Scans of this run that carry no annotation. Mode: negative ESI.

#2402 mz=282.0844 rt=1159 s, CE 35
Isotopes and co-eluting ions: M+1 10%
{"peaks": [[132.998, 46], [149.974, 999]]}

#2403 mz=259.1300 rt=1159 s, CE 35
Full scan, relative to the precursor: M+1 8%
{"peaks": [[127.964, 146], [129.999, 219], [197.134, 39], [215.153, 92], [241.095, 999]]}

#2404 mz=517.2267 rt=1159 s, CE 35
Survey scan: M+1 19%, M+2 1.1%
{"peaks": [[482.324, 22], [499.297, 999], [500.276, 26]]}

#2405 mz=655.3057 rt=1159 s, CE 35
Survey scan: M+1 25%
{"peaks": [[441.439, 25], [521.335, 48], [522.296, 27], [637.381, 999], [638.360, 754]]}

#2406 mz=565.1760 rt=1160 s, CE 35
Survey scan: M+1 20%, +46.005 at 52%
{"peaks": [[282.093, 999], [546.344, 23], [547.284, 86]]}

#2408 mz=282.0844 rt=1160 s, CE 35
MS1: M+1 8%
{"peaks": [[132.978, 37], [150.046, 999]]}

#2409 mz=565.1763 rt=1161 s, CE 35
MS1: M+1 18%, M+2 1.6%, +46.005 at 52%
{"peaks": [[282.133, 999], [547.357, 47]]}

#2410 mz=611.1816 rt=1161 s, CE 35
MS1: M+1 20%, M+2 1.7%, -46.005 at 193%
{"peaks": [[282.259, 28], [328.199, 21], [437.281, 24], [452.362, 28], [464.472, 23], [469.718, 39], [481.319, 30], [482.226, 72], [565.007, 999], [566.289, 72], [567.280, 55], [580.573, 23], [592.340, 148], [593.346, 350]]}

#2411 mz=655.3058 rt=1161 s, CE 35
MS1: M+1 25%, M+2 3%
{"peaks": [[441.353, 23], [521.326, 43], [522.290, 22], [637.406, 999], [638.375, 436]]}

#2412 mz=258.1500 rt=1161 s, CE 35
{"peaks": [[127.015, 44], [130.011, 999], [145.004, 31], [186.142, 26], [196.200, 132], [197.164, 233], [214.264, 120], [240.075, 275], [241.113, 386]]}

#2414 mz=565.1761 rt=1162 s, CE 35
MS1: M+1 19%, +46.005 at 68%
{"peaks": [[282.118, 999], [547.360, 21]]}

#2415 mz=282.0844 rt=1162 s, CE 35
{"peaks": [[132.938, 40], [149.953, 999]]}

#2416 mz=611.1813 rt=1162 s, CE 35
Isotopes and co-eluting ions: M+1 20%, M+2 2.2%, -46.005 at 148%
{"peaks": [[328.297, 59], [465.389, 43], [470.058, 36], [482.366, 120], [495.312, 50], [549.470, 82], [565.126, 999], [566.278, 210], [567.323, 88], [575.363, 43], [592.337, 328], [593.277, 680], [594.443, 36], [601.735, 76]]}

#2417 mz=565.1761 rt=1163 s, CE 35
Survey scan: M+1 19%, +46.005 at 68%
{"peaks": [[282.113, 999]]}

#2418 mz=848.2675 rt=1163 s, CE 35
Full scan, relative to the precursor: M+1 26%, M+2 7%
{"peaks": [[427.299, 105], [457.374, 368], [458.258, 184], [554.490, 149], [612.422, 108], [641.415, 96], [742.543, 215], [760.464, 202], [804.696, 123], [812.357, 149], [817.333, 541], [818.435, 258], [829.414, 637], [830.478, 999]]}

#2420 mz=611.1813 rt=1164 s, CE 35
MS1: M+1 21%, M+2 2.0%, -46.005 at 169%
{"peaks": [[327.976, 70], [464.378, 163], [481.745, 79], [482.369, 145], [549.287, 64], [565.141, 999], [565.851, 70], [566.610, 78], [567.518, 79], [575.404, 64], [580.586, 102], [592.340, 298], [593.394, 853], [601.296, 98]]}

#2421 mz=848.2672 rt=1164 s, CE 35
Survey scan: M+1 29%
{"peaks": [[282.269, 288], [427.235, 270], [457.318, 999], [462.029, 167], [554.361, 220], [565.154, 989], [614.140, 186], [760.793, 193], [803.273, 182], [811.303, 380], [817.507, 539], [818.400, 284], [829.560, 735], [830.555, 861]]}

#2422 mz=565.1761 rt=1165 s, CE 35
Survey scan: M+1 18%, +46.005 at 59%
{"peaks": [[282.110, 999]]}

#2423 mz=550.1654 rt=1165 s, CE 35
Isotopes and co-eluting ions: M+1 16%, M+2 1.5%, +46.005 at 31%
{"peaks": [[267.114, 999], [282.107, 778], [503.020, 25]]}

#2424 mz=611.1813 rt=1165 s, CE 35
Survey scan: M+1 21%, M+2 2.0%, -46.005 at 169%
{"peaks": [[267.154, 79], [328.328, 96], [464.452, 128], [482.556, 204], [483.438, 232], [496.364, 125], [549.222, 75], [550.332, 69], [565.145, 358], [567.380, 151], [568.332, 278], [593.339, 999], [594.407, 668], [602.638, 151]]}

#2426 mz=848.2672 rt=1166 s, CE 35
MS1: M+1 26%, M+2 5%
{"peaks": [[282.109, 281], [395.297, 57], [427.369, 119], [457.236, 259], [458.559, 49], [564.394, 45], [565.134, 999], [683.393, 58], [718.473, 49], [760.558, 113], [817.483, 165], [818.545, 131], [829.344, 250], [830.442, 239]]}

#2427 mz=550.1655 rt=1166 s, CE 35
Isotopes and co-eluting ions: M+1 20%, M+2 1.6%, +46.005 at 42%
{"peaks": [[267.066, 999], [282.079, 746]]}

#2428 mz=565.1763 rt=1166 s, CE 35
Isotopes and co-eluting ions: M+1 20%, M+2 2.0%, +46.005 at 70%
{"peaks": [[282.135, 999]]}

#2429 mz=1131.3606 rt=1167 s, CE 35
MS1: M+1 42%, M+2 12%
{"peaks": [[468.692, 138], [555.251, 271], [731.706, 138], [800.109, 142], [807.437, 338], [849.606, 218], [999.506, 99], [1095.330, 125], [1096.698, 291], [1101.526, 112], [1112.013, 999], [1113.717, 856]]}

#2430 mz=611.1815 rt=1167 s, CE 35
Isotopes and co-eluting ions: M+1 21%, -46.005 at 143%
{"peaks": [[285.314, 106], [371.117, 117], [464.316, 128], [482.337, 226], [483.275, 330], [496.464, 91], [497.487, 133], [540.418, 86], [565.133, 398], [567.366, 165], [568.407, 259], [581.346, 105], [593.374, 999], [594.388, 869]]}

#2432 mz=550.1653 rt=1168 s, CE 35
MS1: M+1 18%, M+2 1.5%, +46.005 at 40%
{"peaks": [[267.164, 999], [282.135, 766]]}

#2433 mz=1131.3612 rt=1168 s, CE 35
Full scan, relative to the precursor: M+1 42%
{"peaks": [[386.354, 67], [841.313, 158], [915.284, 585], [984.422, 70], [1043.225, 261], [1078.252, 199], [1092.091, 65], [1096.954, 57], [1111.865, 999], [1112.687, 120], [1114.189, 144]]}

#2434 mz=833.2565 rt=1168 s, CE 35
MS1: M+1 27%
{"peaks": [[282.152, 539], [441.268, 56], [454.294, 46], [550.136, 516], [557.614, 77], [564.975, 999], [699.641, 52], [703.184, 111], [717.626, 70], [718.485, 65], [772.138, 53], [785.382, 62], [814.174, 65], [815.450, 172]]}

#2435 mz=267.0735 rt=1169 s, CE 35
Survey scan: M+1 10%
{"peaks": [[134.968, 999]]}

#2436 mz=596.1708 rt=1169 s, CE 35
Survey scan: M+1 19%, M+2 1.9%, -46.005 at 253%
{"peaks": [[224.016, 63], [263.976, 75], [403.087, 107], [465.094, 107], [466.377, 74], [494.375, 130], [551.380, 973], [552.381, 395], [565.228, 230], [566.390, 76], [577.291, 999], [578.380, 357], [579.292, 117], [587.507, 111]]}

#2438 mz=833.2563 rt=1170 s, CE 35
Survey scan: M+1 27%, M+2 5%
{"peaks": [[267.301, 46], [282.123, 446], [442.331, 56], [493.827, 30], [550.168, 163], [565.137, 999], [617.255, 28], [651.603, 29], [771.719, 46], [789.483, 86], [803.315, 61], [813.438, 48], [814.458, 104], [815.545, 178]]}

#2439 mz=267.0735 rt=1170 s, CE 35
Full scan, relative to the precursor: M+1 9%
{"peaks": [[134.935, 999]]}

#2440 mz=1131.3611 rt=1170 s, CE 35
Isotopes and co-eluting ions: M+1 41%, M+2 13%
{"peaks": [[667.665, 102], [745.433, 77], [982.479, 73], [999.497, 27], [1053.146, 63], [1096.552, 23], [1111.876, 999], [1112.738, 167], [1113.693, 89]]}

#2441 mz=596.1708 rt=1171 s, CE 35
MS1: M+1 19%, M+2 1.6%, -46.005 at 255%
{"peaks": [[322.065, 94], [403.047, 157], [436.376, 65], [466.332, 67], [467.256, 72], [475.900, 47], [479.460, 80], [534.969, 51], [551.344, 749], [552.261, 200], [566.277, 115], [576.601, 64], [577.269, 999], [578.302, 356]]}

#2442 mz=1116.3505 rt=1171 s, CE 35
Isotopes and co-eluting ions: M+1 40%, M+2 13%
{"peaks": [[708.286, 443], [720.070, 582], [961.371, 838], [1038.389, 394], [1098.152, 999]]}

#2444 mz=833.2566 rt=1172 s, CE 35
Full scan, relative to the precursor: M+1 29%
{"peaks": [[267.170, 54], [282.096, 164], [426.336, 26], [543.049, 43], [550.106, 116], [565.171, 999], [575.684, 23], [633.409, 27], [657.486, 55], [671.520, 38], [717.793, 48], [797.203, 28], [815.309, 305], [816.266, 47]]}

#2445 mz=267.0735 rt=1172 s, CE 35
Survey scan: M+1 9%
{"peaks": [[134.906, 999]]}

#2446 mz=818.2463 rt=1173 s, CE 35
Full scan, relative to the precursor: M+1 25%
{"peaks": [[267.075, 914], [281.997, 263], [341.017, 115], [387.941, 290], [502.473, 254], [534.622, 104], [549.970, 949], [556.275, 886], [758.558, 211], [774.739, 103], [775.658, 125], [776.397, 158], [799.188, 149], [800.194, 999]]}

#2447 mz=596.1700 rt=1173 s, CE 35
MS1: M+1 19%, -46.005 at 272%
{"peaks": [[242.209, 57], [403.052, 101], [405.157, 69], [463.956, 56], [494.366, 105], [523.254, 61], [533.537, 78], [548.374, 121], [551.362, 999], [552.372, 277], [560.284, 121], [577.321, 789], [578.429, 238], [586.649, 104]]}

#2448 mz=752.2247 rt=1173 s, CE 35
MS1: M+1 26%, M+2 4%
{"peaks": [[282.031, 448], [424.978, 155], [450.205, 140], [451.368, 155], [469.175, 460], [610.631, 105], [690.623, 112], [691.612, 182], [707.679, 432], [708.501, 280], [717.322, 288], [722.026, 107], [733.495, 629], [734.408, 999]]}

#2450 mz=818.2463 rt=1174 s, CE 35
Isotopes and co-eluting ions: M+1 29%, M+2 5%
{"peaks": [[282.070, 290], [330.251, 667], [390.233, 452], [513.465, 240], [534.715, 291], [550.122, 725], [556.221, 243], [574.491, 168], [731.666, 188], [756.718, 264], [773.438, 206], [774.344, 271], [775.459, 460], [800.246, 999]]}

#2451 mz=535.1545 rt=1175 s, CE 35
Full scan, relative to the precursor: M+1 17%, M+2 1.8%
{"peaks": [[267.117, 999]]}

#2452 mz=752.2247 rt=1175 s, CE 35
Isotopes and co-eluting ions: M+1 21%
{"peaks": [[235.932, 172], [238.082, 275], [282.293, 231], [425.252, 358], [469.093, 970], [500.591, 284], [565.377, 229], [594.545, 144], [621.294, 165], [708.411, 377], [710.177, 204], [722.349, 308], [723.395, 361], [734.115, 999]]}

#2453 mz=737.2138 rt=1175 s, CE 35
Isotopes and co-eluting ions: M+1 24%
{"peaks": [[267.300, 35], [282.156, 46], [296.097, 36], [445.470, 46], [468.459, 30], [469.142, 28], [513.538, 37], [605.417, 103], [606.100, 69], [622.447, 40], [693.713, 32], [702.679, 70], [718.440, 125], [719.479, 999]]}

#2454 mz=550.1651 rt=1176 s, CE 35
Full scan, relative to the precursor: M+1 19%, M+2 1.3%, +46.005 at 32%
{"peaks": [[259.048, 21], [267.096, 999], [268.104, 41], [282.105, 737], [283.116, 33], [453.256, 34], [488.217, 21], [506.281, 65], [507.351, 22], [520.704, 25], [532.234, 70], [533.212, 56]]}

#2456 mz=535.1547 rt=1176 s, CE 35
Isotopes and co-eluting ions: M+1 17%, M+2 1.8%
{"peaks": [[267.085, 999]]}

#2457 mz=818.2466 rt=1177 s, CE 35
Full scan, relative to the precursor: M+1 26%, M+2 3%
{"peaks": [[267.057, 153], [282.213, 122], [390.286, 336], [404.129, 106], [535.140, 159], [550.121, 166], [654.897, 266], [677.216, 243], [756.156, 204], [773.508, 291], [775.655, 307], [782.196, 150], [799.443, 999], [800.318, 197]]}

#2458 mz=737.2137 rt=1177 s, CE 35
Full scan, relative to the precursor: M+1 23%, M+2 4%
{"peaks": [[369.411, 79], [387.384, 96], [421.359, 140], [467.310, 116], [473.916, 76], [520.341, 148], [573.530, 206], [575.328, 165], [683.438, 185], [701.500, 119], [702.491, 157], [718.425, 995], [719.496, 999], [720.553, 159]]}

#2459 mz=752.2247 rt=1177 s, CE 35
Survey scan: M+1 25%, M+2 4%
{"peaks": [[321.957, 259], [338.147, 287], [381.093, 263], [408.262, 201], [480.324, 450], [509.348, 389], [570.375, 538], [590.442, 364], [664.869, 294], [692.330, 261], [708.768, 537], [710.648, 229], [722.523, 999], [734.273, 813]]}

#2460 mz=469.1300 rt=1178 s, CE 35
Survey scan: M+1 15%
{"peaks": [[185.873, 257], [227.230, 700], [268.178, 98], [306.235, 94], [336.686, 117], [337.986, 110], [340.312, 300], [354.684, 168], [394.119, 209], [424.139, 185], [425.270, 344], [450.430, 133], [451.369, 770], [452.349, 999]]}

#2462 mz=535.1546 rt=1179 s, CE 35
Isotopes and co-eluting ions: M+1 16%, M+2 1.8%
{"peaks": [[267.084, 999], [517.299, 24]]}

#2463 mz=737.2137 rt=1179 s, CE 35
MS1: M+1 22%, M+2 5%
{"peaks": [[420.246, 72], [421.328, 122], [486.318, 61], [534.250, 58], [577.623, 36], [605.855, 78], [647.596, 39], [648.329, 51], [675.488, 88], [700.867, 62], [701.561, 83], [703.504, 93], [718.385, 440], [719.435, 999]]}

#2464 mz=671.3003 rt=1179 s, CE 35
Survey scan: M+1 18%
{"peaks": [[325.188, 24], [343.236, 31], [410.238, 45], [428.253, 48], [440.257, 240], [458.251, 999], [495.347, 88], [507.383, 32], [623.359, 85], [626.364, 32], [635.329, 27], [641.354, 107], [653.329, 762], [654.399, 32]]}

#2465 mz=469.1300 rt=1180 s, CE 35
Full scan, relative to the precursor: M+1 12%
{"peaks": [[224.123, 173], [227.070, 441], [282.217, 116], [283.196, 117], [337.197, 112], [353.209, 138], [354.381, 112], [389.264, 125], [425.304, 250], [435.302, 382], [439.482, 148], [450.238, 218], [451.256, 349], [452.463, 999]]}

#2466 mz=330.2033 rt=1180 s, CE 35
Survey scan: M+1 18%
{"peaks": [[229.184, 73], [286.189, 999], [312.171, 22]]}

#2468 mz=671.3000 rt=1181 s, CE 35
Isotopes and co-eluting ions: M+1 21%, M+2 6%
{"peaks": [[264.236, 28], [343.219, 46], [410.299, 49], [428.302, 37], [440.309, 229], [458.240, 999], [495.334, 101], [507.318, 51], [623.334, 62], [626.207, 26], [635.414, 31], [641.448, 82], [653.316, 792], [654.343, 39]]}

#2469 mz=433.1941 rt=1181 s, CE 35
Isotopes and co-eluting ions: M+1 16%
{"peaks": [[371.291, 72], [415.215, 999]]}

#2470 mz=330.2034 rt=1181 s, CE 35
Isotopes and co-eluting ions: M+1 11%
{"peaks": [[229.245, 56], [286.191, 999], [312.230, 24]]}

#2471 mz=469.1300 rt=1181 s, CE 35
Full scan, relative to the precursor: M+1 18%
{"peaks": [[183.922, 195], [314.150, 158], [322.230, 194], [338.048, 251], [354.340, 520], [393.873, 160], [424.296, 420], [425.175, 336], [438.260, 358], [439.319, 369], [450.188, 590], [451.148, 470], [452.342, 999], [460.458, 162]]}

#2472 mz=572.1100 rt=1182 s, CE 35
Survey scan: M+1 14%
{"peaks": [[305.026, 47], [328.163, 28], [346.118, 197], [442.214, 32], [460.177, 999], [527.258, 28], [528.353, 29], [541.539, 20], [553.246, 81], [554.397, 129]]}

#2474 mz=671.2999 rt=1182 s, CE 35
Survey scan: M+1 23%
{"peaks": [[343.271, 35], [410.338, 45], [422.263, 27], [428.391, 42], [440.297, 265], [456.286, 25], [458.232, 999], [495.304, 103], [507.291, 46], [623.371, 56], [635.308, 34], [641.486, 69], [653.325, 769], [654.377, 28]]}

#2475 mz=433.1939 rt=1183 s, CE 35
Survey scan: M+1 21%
{"peaks": [[371.239, 66], [415.185, 999]]}

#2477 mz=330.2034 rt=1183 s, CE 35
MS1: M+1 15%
{"peaks": [[229.155, 57], [286.185, 999], [312.240, 21]]}

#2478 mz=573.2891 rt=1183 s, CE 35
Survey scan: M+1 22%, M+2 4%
{"peaks": [[460.189, 77], [461.276, 66], [511.417, 54], [529.279, 21], [555.320, 999], [556.264, 48]]}

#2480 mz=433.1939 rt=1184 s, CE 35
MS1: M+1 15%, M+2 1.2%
{"peaks": [[371.203, 83], [415.208, 999]]}

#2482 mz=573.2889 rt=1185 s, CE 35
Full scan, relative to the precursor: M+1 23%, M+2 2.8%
{"peaks": [[460.286, 45], [461.234, 52], [511.414, 44], [529.380, 23], [555.308, 999], [556.334, 36]]}

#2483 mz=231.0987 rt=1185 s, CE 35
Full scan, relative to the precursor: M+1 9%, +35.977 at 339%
{"peaks": [[130.046, 95], [187.038, 999]]}

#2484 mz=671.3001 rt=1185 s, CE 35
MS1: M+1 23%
{"peaks": [[325.196, 24], [343.194, 35], [410.292, 43], [428.357, 35], [440.350, 221], [441.343, 35], [458.285, 999], [459.291, 169], [495.257, 81], [507.320, 28], [623.337, 49], [641.383, 74], [653.363, 717], [654.403, 231]]}

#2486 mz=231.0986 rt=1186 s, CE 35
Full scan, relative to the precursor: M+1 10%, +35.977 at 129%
{"peaks": [[129.960, 106], [187.027, 999]]}

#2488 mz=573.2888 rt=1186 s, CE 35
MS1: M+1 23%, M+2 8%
{"peaks": [[460.138, 59], [461.194, 41], [511.455, 45], [555.293, 999], [556.360, 31]]}

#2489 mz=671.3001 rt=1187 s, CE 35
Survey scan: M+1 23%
{"peaks": [[343.198, 42], [410.214, 41], [428.304, 29], [440.285, 223], [441.370, 50], [458.280, 999], [459.356, 214], [495.269, 92], [496.359, 28], [623.380, 53], [624.455, 31], [641.379, 67], [653.338, 659], [654.385, 346]]}

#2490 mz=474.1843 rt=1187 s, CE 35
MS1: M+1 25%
{"peaks": [[197.050, 39], [238.160, 161], [256.118, 454], [325.187, 60], [327.233, 74], [328.194, 31], [426.232, 357], [429.409, 71], [430.410, 46], [438.232, 73], [443.331, 59], [444.372, 143], [455.256, 187], [456.314, 999]]}

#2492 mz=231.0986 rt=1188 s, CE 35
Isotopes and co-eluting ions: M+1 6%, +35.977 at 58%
{"peaks": [[130.063, 83], [187.059, 999]]}

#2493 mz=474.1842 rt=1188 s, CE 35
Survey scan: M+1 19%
{"peaks": [[197.042, 50], [238.112, 149], [256.137, 535], [325.138, 46], [327.200, 71], [343.202, 33], [426.301, 407], [429.299, 101], [430.420, 45], [438.159, 80], [443.254, 68], [444.305, 149], [455.470, 216], [456.275, 999]]}

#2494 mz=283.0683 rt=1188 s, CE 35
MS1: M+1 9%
{"peaks": [[108.003, 32], [150.045, 292], [150.944, 999], [193.012, 21]]}

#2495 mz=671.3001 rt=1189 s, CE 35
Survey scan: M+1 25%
{"peaks": [[264.237, 26], [343.132, 33], [410.276, 39], [428.324, 38], [440.276, 215], [441.296, 46], [458.270, 999], [459.269, 187], [495.172, 85], [623.387, 34], [641.372, 66], [642.412, 29], [653.317, 659], [654.340, 289]]}

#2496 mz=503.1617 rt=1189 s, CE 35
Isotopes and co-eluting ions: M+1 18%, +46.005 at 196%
{"peaks": [[261.230, 96], [373.327, 146], [374.221, 98], [383.286, 128], [387.267, 152], [388.314, 169], [441.332, 102], [458.459, 211], [459.321, 399], [472.372, 149], [473.350, 171], [484.283, 628], [485.215, 999], [486.426, 235]]}

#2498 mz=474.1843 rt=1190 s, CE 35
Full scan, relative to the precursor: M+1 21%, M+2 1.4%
{"peaks": [[197.036, 44], [238.153, 170], [256.098, 535], [297.240, 44], [325.199, 45], [327.105, 50], [328.131, 45], [426.320, 364], [429.194, 57], [438.362, 57], [443.284, 68], [444.366, 145], [455.412, 190], [456.213, 999]]}

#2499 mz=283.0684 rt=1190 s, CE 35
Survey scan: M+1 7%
{"peaks": [[107.899, 28], [150.026, 230], [150.956, 999], [193.087, 21]]}

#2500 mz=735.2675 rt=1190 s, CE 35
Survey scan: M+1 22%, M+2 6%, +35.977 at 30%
{"peaks": [[296.113, 40], [420.279, 71], [589.352, 29], [717.437, 999]]}

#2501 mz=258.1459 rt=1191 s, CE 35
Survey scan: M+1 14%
{"peaks": [[127.049, 44], [130.006, 999], [196.118, 116], [197.088, 223], [214.237, 70], [240.079, 147], [241.181, 430]]}

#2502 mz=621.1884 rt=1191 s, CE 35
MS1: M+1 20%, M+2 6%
{"peaks": [[279.284, 51], [341.096, 386], [383.243, 231], [412.999, 77], [442.922, 347], [485.062, 130], [503.003, 622], [576.396, 151], [577.333, 55], [585.277, 81], [590.980, 49], [602.337, 343], [603.332, 999], [611.712, 45]]}

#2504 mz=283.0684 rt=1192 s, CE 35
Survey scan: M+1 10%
{"peaks": [[107.914, 27], [149.988, 229], [151.042, 999], [193.048, 21]]}

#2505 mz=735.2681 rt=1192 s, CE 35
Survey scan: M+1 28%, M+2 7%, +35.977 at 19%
{"peaks": [[296.170, 31], [420.284, 53], [482.174, 21], [589.378, 23], [717.393, 999]]}

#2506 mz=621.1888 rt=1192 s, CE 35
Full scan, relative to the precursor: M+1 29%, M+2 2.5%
{"peaks": [[279.186, 60], [341.019, 358], [383.212, 292], [412.773, 117], [443.012, 368], [484.949, 83], [503.132, 553], [506.365, 81], [576.371, 139], [577.436, 83], [585.342, 60], [602.325, 265], [603.332, 999], [611.642, 50]]}

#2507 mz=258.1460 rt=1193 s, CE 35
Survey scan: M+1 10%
{"peaks": [[127.056, 49], [129.997, 999], [196.108, 113], [197.110, 264], [214.256, 65], [240.154, 149], [241.185, 431]]}

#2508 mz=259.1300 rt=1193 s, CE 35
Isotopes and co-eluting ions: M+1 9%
{"peaks": [[127.910, 150], [130.018, 352], [131.004, 40], [196.159, 23], [197.233, 71], [198.188, 28], [215.013, 133], [241.119, 999], [242.088, 39]]}

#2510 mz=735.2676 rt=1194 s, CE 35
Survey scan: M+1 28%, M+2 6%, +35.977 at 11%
{"peaks": [[296.157, 44], [420.295, 69], [482.418, 21], [589.318, 22], [717.360, 999]]}

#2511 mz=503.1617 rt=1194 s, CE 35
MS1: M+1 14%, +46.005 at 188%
{"peaks": [[341.073, 213], [356.257, 74], [373.079, 129], [383.290, 111], [388.340, 163], [440.266, 75], [458.319, 154], [459.350, 450], [467.200, 62], [472.462, 154], [473.284, 165], [484.303, 648], [485.324, 999], [486.346, 191]]}

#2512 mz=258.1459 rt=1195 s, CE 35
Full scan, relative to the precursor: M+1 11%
{"peaks": [[127.056, 37], [130.001, 999], [196.097, 102], [197.173, 270], [214.209, 54], [240.152, 138], [241.182, 467]]}

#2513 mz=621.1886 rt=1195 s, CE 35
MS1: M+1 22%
{"peaks": [[279.196, 37], [341.151, 209], [383.205, 199], [412.990, 66], [443.047, 245], [485.108, 82], [492.431, 50], [503.033, 383], [505.586, 34], [506.495, 84], [576.515, 182], [577.422, 65], [602.354, 302], [603.338, 999]]}

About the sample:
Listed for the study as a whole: food metagenome, blank sample
Mass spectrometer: LTQ-FT (Thermo Fisher Scientific)
Sample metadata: organism: food metagenome; food: Natto
Title: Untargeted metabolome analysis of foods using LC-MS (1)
